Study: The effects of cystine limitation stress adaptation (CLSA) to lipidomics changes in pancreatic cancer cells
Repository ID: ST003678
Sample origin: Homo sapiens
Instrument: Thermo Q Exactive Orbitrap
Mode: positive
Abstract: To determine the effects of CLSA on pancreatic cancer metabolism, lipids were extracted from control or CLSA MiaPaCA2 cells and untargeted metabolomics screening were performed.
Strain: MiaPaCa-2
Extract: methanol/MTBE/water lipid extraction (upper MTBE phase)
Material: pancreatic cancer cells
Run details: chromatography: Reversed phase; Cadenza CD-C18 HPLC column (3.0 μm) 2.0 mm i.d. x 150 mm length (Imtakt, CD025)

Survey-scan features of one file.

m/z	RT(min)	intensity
166.1591	30.31	6.5e5
186.2128	30.31	5.3e5
234.2216	30.31	4.0e5
668.6341	30.31	3.9e5
521.4396	30.31	3.8e5
876.8512	30.35	1.3e6
962.9476	30.35	1.2e6
992.9930	30.35	1.1e6
1088.0746	30.35	9.4e5
242.2841	30.35	8.3e5
152.1070	30.35	6.9e5
763.7328	30.35	5.4e5
1183.1281	30.35	5.3e5
206.1903	30.35	4.2e5
214.2165	30.35	4.1e5
140.1434	30.35	4.0e5
1169.1131	30.35	3.8e5
436.2545	30.35	3.6e5
167.1260	30.35	3.3e5
890.8679	30.39	2.4e6
1007.0110	30.39	2.2e6
922.9154	30.39	2.0e6
240.2322	30.39	1.5e6
1002.9796	30.39	1.2e6
961.8979	30.39	1.1e6
848.8200	30.39	7.9e5
366.2640	30.39	4.3e5
822.8065	30.42	5.4e6
836.8218	30.42	4.6e6
1099.0341	30.42	1.0e6
493.4082	30.42	8.1e5
192.1748	30.42	7.6e5
821.7878	30.42	7.2e5
386.3779	30.42	5.2e5
388.3422	30.42	4.3e5
155.1543	30.46	5.0e6
241.2274	30.46	6.0e5
992.9565	30.50	3.7e6
1061.0572	30.50	3.2e6
1077.0510	30.50	3.1e6
